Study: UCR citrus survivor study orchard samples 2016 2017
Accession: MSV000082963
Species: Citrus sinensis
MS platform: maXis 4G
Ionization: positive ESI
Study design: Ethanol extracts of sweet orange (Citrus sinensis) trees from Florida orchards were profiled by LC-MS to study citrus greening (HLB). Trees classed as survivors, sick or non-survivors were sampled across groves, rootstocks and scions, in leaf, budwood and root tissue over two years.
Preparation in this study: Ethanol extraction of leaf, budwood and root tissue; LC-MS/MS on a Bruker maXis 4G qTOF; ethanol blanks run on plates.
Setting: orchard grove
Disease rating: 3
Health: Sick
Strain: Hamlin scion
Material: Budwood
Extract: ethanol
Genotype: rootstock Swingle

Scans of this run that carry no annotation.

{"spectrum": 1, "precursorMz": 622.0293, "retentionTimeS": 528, "mass_to_charge": [622.034,619.435,620.445,331.952,540.000,469.728,583.753,607.768,584.418,571.812,245.917,390.854,559.029,415.262,489.269,496.793,550.784,577.036], "y": [100,57,13,12,11,9,9,9,8,8,7,7,7,7,7,7,7,7]}

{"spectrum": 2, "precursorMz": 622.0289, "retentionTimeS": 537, "mass_to_charge": [622.023,437.822,540.012,292.855,243.944,323.179,488.810,246.928,596.482,602.497,271.122,359.007,413.981,363.803,422.322,348.136,515.820,262.914], "y": [100,12,10,8,8,8,8,7,7,7,7,7,7,7,7,7,7,6]}

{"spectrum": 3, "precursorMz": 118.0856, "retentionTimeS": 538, "mass_to_charge": [118.087,96.996], "y": [100,12]}

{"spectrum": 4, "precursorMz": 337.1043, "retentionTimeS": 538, "mass_to_charge": [337.105,335.185,279.089,317.129,215.023,211.067,275.198,273.882,285.171,307.186,266.296,145.009,237.109,297.078,334.233,222.947,335.271,109.099], "y": [100,14,12,12,9,8,8,8,8,7,7,6,6,6,6,6,6,6]}

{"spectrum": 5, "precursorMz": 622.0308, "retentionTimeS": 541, "mass_to_charge": [622.027,360.140,510.872,495.798,246.919,143.089,221.149,247.932,247.993,492.290,619.443,371.969,395.962,544.346,575.466,600.171,371.887,474.777], "y": [100,13,13,12,11,10,10,10,10,10,9,9,9,9,9,8,8,8]}

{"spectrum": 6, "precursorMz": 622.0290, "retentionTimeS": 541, "mass_to_charge": [622.027,494.017,151.151,502.817,192.087,454.270,541.160,566.030,279.182,473.230,507.314,221.116,393.974,449.396,349.772,356.805,492.939,568.857], "y": [100,11,11,9,9,9,9,9,9,9,9,8,8,8,8,8,8,8]}

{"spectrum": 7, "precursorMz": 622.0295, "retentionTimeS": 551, "mass_to_charge": [622.032,594.255,429.327,452.771,443.815,546.941,218.955,398.826,510.297,564.743,384.805,534.770,529.029,575.137,179.083,285.113,360.884,245.934], "y": [100,10,9,9,9,9,8,8,8,8,8,8,8,8,7,7,7,7]}

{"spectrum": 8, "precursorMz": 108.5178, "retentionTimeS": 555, "mass_to_charge": [87.006,98.012,89.075,90.900], "y": [100,91,33,28]}

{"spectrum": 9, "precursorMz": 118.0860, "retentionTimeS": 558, "mass_to_charge": [118.088,113.966,94.014,113.946,111.953], "y": [100,8,5,5,3]}

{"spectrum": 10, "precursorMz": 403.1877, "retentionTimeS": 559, "mass_to_charge": [403.192,335.123,334.117,336.124,369.233,268.879,353.843,241.216,266.025,355.933,345.412,303.996,351.164,260.847,375.153,311.920,234.917,311.018], "y": [100,33,26,9,8,6,6,6,6,6,5,5,5,5,5,4,4,4]}

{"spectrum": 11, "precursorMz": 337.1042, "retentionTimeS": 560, "mass_to_charge": [337.105,299.900,303.048,311.185,323.657,297.877,319.287,314.221,307.890,335.078,335.131,271.029,102.970,335.162,331.208,286.848,315.850,160.973], "y": [100,12,11,10,10,10,9,8,8,8,8,7,7,7,6,6,6,6]}

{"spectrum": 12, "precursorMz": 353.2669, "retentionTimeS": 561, "mass_to_charge": [353.268,351.265,331.294,350.759,280.253,95.087,351.766,279.929,332.235,259.103,321.387,196.163,300.084,309.088,316.889,316.214,335.206,145.081], "y": [100,10,8,8,8,7,6,5,5,5,5,5,5,4,4,4,4,4]}

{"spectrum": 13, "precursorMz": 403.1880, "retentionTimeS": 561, "mass_to_charge": [335.119,334.116,331.208,332.216,176.961,360.047,305.124,131.002,319.099,400.202,370.255,201.104,236.126,383.688,359.203,163.011,336.114,341.189], "y": [100,74,37,30,27,22,20,19,18,17,17,16,16,16,15,15,13,13]}

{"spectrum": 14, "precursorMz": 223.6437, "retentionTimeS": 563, "mass_to_charge": [190.136,212.135,203.131,194.128,167.022,131.001,188.136,180.141,184.060,149.009,169.818,183.778,147.016,155.971,181.122,200.973,171.046,212.074], "y": [100,87,53,43,42,30,23,22,21,21,17,17,16,15,15,14,14,13]}

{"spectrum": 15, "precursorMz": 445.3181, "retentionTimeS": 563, "mass_to_charge": [241.217,242.221,245.145,427.304,129.058,406.741,81.072,241.174,428.306,362.846,356.419,299.679,369.285,137.098,224.094,243.215,183.157,263.250], "y": [100,18,15,12,5,4,3,3,3,3,3,3,3,3,3,3,3,3]}

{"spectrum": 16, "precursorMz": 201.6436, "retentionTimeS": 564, "mass_to_charge": [179.127,188.134,190.137,199.140,184.063,169.801,181.136,178.827,188.064,144.966,192.915,189.134,197.128,86.042,133.975,84.960,185.057,179.099], "y": [100,66,46,21,18,16,16,15,13,11,11,11,11,11,11,10,10,10]}

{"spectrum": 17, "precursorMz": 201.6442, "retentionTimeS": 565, "mass_to_charge": [179.129,188.136,190.134,178.963,199.143,150.958,196.065,199.186,166.052,129.067,170.121,192.052,156.893,158.963,119.087,138.986,132.958,187.917], "y": [100,56,39,13,11,11,10,10,10,9,9,9,7,7,7,6,6,5]}

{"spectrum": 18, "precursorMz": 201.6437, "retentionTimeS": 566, "mass_to_charge": [179.130,190.137,188.130,114.959,129.854,144.081,178.868,177.954,177.972,181.123,90.948,156.981,186.882,162.976,95.017,178.786,180.001,188.063], "y": [100,89,48,30,28,27,24,23,23,22,21,21,21,20,18,18,18,18]}

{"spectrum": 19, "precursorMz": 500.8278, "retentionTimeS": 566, "mass_to_charge": [500.831,471.551,387.726,339.182,469.844,234.141,475.515,381.753,443.332,468.904,312.841,310.681,448.007,454.857,275.088,280.345,498.775,479.795], "y": [100,11,11,10,10,10,9,9,9,9,9,8,8,8,7,7,7,7]}

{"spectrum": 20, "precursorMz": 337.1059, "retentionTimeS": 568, "mass_to_charge": [337.101,305.891,280.262,204.888,296.961,290.899,298.191,212.861,330.920,235.239,282.079,292.902,300.879,115.953,297.856,335.225,269.854], "y": [100,14,13,13,12,11,11,10,10,8,8,8,7,6,6,5,5]}

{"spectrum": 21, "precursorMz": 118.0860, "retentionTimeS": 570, "mass_to_charge": [118.086,115.943], "y": [100,6]}

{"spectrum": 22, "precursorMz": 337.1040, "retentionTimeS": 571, "mass_to_charge": [337.105,248.941,310.900,323.919,316.950,107.090,290.894,331.881,326.195,290.878,156.894,183.175], "y": [100,14,12,12,11,9,9,7,6,6,5,5]}

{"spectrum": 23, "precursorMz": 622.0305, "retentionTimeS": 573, "mass_to_charge": [622.032,367.242,287.950,540.013,598.045,475.987,554.987,523.781,270.006,393.996,437.775,571.287,402.415,459.802,182.127,246.926,429.829,596.102], "y": [100,16,15,14,14,13,12,11,11,11,11,11,10,10,10,10,10,10]}

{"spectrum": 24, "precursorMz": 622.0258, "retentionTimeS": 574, "mass_to_charge": [622.030,287.950,540.014,559.515,126.926,180.990,449.995,476.267,222.157,387.828,506.572,528.302,247.930,382.214,429.956,472.410,244.920,400.277], "y": [100,14,14,14,14,12,12,11,11,11,11,11,11,11,11,11,10,10]}

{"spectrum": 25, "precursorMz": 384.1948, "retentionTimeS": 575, "mass_to_charge": [324.877,252.114,339.376,176.977,295.877,313.207,249.149,326.266,315.058,355.203,81.032,324.050,272.067,314.149,300.887,350.929,362.057,266.919], "y": [100,90,90,87,87,87,80,80,77,77,73,73,70,70,67,67,67,63]}

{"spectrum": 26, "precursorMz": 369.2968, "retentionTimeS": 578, "mass_to_charge": [369.297,329.054,288.887,189.008,318.889,329.375,335.369,340.188,301.872,327.000,285.855,336.877,351.869,352.874,321.341,333.404,357.215,300.913], "y": [100,10,9,7,7,7,7,7,7,7,6,6,6,6,6,6,6,6]}

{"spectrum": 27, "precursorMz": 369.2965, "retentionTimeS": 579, "mass_to_charge": [369.298,367.393,303.865,321.902,330.882,332.359,363.885,181.062,336.367,338.862,272.906,291.898,367.194,339.887,211.964,340.390,305.883,268.830], "y": [100,14,13,12,11,11,11,10,10,10,9,9,9,8,8,8,7,7]}

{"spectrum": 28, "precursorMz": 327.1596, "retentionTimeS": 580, "mass_to_charge": [297.113,325.273,306.162,239.079,304.938,256.073,243.886,259.085,197.061,263.910,311.898,144.059,254.005,262.878,312.054,255.065,242.058,294.879], "y": [100,77,54,49,41,34,32,32,31,29,29,28,28,28,28,27,26,26]}

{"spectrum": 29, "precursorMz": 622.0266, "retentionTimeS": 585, "mass_to_charge": [622.032,412.824,243.938,428.691,434.256,504.736,291.942,490.787,567.082,582.285,368.882,437.850,515.814,529.159,230.933,421.785,580.693,162.951], "y": [100,13,13,12,10,10,9,9,9,9,8,8,8,8,8,8,8,8]}

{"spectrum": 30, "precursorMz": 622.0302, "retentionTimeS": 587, "mass_to_charge": [622.029,483.755,249.039,362.690,498.313,592.200,541.269,393.258,149.094,578.759,577.270,477.987,480.305,564.652,574.780,578.361,368.185,460.248], "y": [100,13,12,12,12,12,12,12,11,11,11,11,11,11,11,10,10,10]}

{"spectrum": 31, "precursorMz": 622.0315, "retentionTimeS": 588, "mass_to_charge": [622.026,168.112,540.005,591.272,245.938,248.915,415.968,457.797,468.829,492.986,140.004,291.270,378.855,516.006,274.923,269.935,482.257,204.975], "y": [100,13,12,11,9,9,9,9,9,9,8,8,8,8,8,8,8,7]}

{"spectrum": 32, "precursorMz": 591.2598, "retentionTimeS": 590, "mass_to_charge": [591.260,531.244,487.246,473.247,489.259,532.259,524.045,459.252,517.387,553.277,299.024,488.266,390.784,415.182,429.206,444.219,460.335,588.278], "y": [100,14,12,6,5,5,5,5,4,4,4,4,4,4,4,4,4,4]}

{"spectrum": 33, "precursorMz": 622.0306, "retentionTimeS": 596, "mass_to_charge": [622.029,423.090,371.120,446.858,210.918,362.821,590.092,419.829,579.134,359.874,559.101,602.945,337.108,560.352,270.946,384.868,245.943,412.744], "y": [100,12,9,9,8,8,8,8,7,7,7,7,7,7,7,7,7,6]}

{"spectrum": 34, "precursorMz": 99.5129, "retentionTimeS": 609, "mass_to_charge": [97.010,98.008,88.026,88.001], "y": [100,49,44,30]}

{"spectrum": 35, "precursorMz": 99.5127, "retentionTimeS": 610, "mass_to_charge": [99.514,88.004,90.530,91.009,97.008,95.514], "y": [100,25,18,13,12,10]}

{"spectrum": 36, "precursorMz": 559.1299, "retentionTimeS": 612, "mass_to_charge": [559.129,281.052,371.106,412.800,225.069,359.176,491.308,273.075,299.019,468.254,223.077,440.667,373.097,473.248,284.777,311.803,322.829,445.788], "y": [100,4,4,4,4,4,4,4,4,3,3,3,3,3,3,3,3,3]}

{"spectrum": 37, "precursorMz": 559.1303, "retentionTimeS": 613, "mass_to_charge": [559.129,225.043,373.094,225.063,300.064,301.053,406.821,551.391,268.007,347.028,357.064,133.087,547.758,556.177,218.960,552.486,226.035,481.831], "y": [100,6,5,5,4,4,3,3,3,3,3,2,2,2,2,2,2,2]}

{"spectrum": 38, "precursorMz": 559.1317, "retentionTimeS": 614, "mass_to_charge": [559.134,373.097,398.962,329.014,498.201,288.996,299.061,382.666,445.887,516.202,239.140,374.100,394.825,555.461,192.906,225.042,504.202,322.877], "y": [100,8,4,4,4,4,4,3,3,3,3,3,3,2,2,2,2,2]}

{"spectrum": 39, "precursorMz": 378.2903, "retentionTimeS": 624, "mass_to_charge": [378.290,359.248,341.236,223.049,112.028,267.269,341.305,342.246,131.003,359.315,245.162,342.305,85.099,268.279,224.050,360.249,149.011,95.085], "y": [100,23,13,12,8,6,4,4,4,4,4,3,3,3,2,2,2,2]}

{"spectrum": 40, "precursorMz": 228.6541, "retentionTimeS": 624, "mass_to_charge": [144.059,167.020,159.046,185.052,217.148,145.955,187.006,147.043,182.976,190.038,213.051,119.002,182.013,175.036,204.968,146.068,186.981,115.052], "y": [100,100,81,81,72,70,65,63,60,60,58,56,53,51,51,49,49,47]}

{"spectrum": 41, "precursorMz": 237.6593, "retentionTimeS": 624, "mass_to_charge": [226.151,167.020,149.012,208.143,217.147,126.969,217.119,193.195,95.087,204.156,109.095,116.982,148.948,97.098,86.979,151.020,218.050,172.978], "y": [100,32,30,27,25,12,10,9,9,8,8,8,7,7,6,6,5,5]}

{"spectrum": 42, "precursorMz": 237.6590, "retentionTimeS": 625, "mass_to_charge": [217.146,226.152,149.012,167.024,95.088,85.100,190.986,217.090,226.936,132.003,97.099,194.130,112.991,236.151,179.977,168.023,74.979,131.003], "y": [100,87,40,39,28,19,12,11,10,8,8,8,7,7,7,7,7,7]}

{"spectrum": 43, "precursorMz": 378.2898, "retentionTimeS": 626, "mass_to_charge": [378.290,341.236,359.248,341.310,267.270,223.050,131.003,359.315,360.253,95.085,149.012,323.230,112.032,245.155,342.308,167.023,268.269,342.242], "y": [100,12,11,8,7,6,6,6,5,4,4,4,3,3,3,3,2,2]}

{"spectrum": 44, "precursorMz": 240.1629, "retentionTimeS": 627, "mass_to_charge": [226.152,131.003,149.011,217.152,210.923,148.987,193.219,167.021,208.126,217.102,123.098,174.904,228.935,109.098,218.142,233.936,95.084,200.227], "y": [100,49,47,36,26,24,21,17,15,15,13,11,11,10,10,9,9,9]}

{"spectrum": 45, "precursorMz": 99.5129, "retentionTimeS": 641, "mass_to_charge": [97.008,88.003,93.000,97.032,92.950], "y": [100,97,44,40,30]}

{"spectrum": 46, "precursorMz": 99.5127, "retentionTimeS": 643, "mass_to_charge": [97.010,97.027,88.006,87.904,79.002,98.008], "y": [100,57,23,23,21,19]}

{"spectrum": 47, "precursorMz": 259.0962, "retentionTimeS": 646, "mass_to_charge": [259.099,229.053,205.048,227.074,217.051,253.901,203.034,235.891,234.938,243.063,151.111,217.072,118.961,132.967,202.063,215.032,232.888,230.051], "y": [100,19,18,17,15,9,8,7,7,7,6,6,6,6,6,6,6,5]}

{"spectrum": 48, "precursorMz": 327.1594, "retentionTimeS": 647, "mass_to_charge": [327.155,279.904,253.911,243.881,236.071,243.069,183.083,241.069,263.893,305.071,302.811,280.085,245.886,278.886,177.040,281.898,215.074,260.883], "y": [100,38,23,17,16,16,15,15,14,13,13,12,12,12,11,11,11,11]}

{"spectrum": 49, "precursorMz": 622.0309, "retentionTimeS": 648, "mass_to_charge": [622.024,331.949,229.973,578.026,204.978,455.992,475.992,577.973,141.005,153.989,266.935,165.002,305.051,545.719,368.762,489.694,491.995,604.084], "y": [100,12,11,10,9,9,9,9,8,8,8,7,7,7,7,7,7,7]}

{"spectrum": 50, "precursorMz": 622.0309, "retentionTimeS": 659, "mass_to_charge": [622.029,393.964,601.016,246.921,191.961,371.966,397.025,496.416,584.718,216.110,474.240,476.968,302.968,285.933,329.956,352.939,479.699,531.174], "y": [100,17,12,8,7,7,7,6,6,6,6,6,6,5,5,5,5,5]}

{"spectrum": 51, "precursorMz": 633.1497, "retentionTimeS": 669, "mass_to_charge": [633.151,373.102,223.063,372.101,299.067,371.104,447.124,184.889,358.065,227.032,357.063,631.481,539.963,285.005,356.064,226.049,371.079,446.148], "y": [100,6,5,3,3,2,2,2,2,2,2,2,2,2,2,2,2,2]}

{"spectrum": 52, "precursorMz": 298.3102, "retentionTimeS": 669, "mass_to_charge": [298.306,251.910,233.899,135.974,258.915,210.926,127.148,172.170,253.916,257.254,202.893,228.897,275.904,273.889,267.898,183.044,204.879,282.250], "y": [100,11,11,9,9,8,7,7,6,6,6,6,5,5,5,4,4,4]}

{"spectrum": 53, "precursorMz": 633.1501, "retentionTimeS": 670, "mass_to_charge": [633.150,373.097,357.068,372.104,371.101,447.114,227.044,224.061,252.154,386.958,452.734,299.078,574.723,223.063,285.008,544.819,169.053,286.980], "y": [100,6,5,3,3,3,2,2,2,2,2,2,2,2,2,2,1,1]}

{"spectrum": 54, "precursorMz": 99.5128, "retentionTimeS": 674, "mass_to_charge": [97.010,88.005,88.998,87.885,89.996,90.950,98.002], "y": [100,58,17,16,11,10,10]}

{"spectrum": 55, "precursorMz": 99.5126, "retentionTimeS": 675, "mass_to_charge": [97.009,88.023,88.002], "y": [100,11,9]}

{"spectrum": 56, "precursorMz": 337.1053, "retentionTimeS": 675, "mass_to_charge": [337.104,242.842,216.856,292.856,288.864,308.865], "y": [100,11,10,10,9,4]}

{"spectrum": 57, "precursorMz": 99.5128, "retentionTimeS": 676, "mass_to_charge": [97.009,88.005,97.028,98.007,92.950], "y": [100,73,38,15,10]}

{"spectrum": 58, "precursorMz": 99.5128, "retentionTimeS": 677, "mass_to_charge": [88.004,97.010,87.004,89.002], "y": [100,75,60,43]}

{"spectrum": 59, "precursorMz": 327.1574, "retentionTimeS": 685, "mass_to_charge": [327.154,261.895,90.978,279.903,233.901,228.890,281.896,253.907,217.888,304.916,242.800,263.896,251.918,285.116,283.868,279.972,223.075,271.087], "y": [100,66,37,27,25,22,18,18,16,16,15,14,14,14,13,13,12,12]}

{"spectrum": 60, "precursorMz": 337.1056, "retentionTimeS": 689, "mass_to_charge": [337.105,100.078,93.071,189.124,99.106,107.979,321.317,314.882,335.252,128.113,101.913,322.326,329.886,85.104,114.094,186.885,290.861,335.127], "y": [100,23,13,12,12,12,11,10,10,9,9,9,9,8,8,8,8,8]}
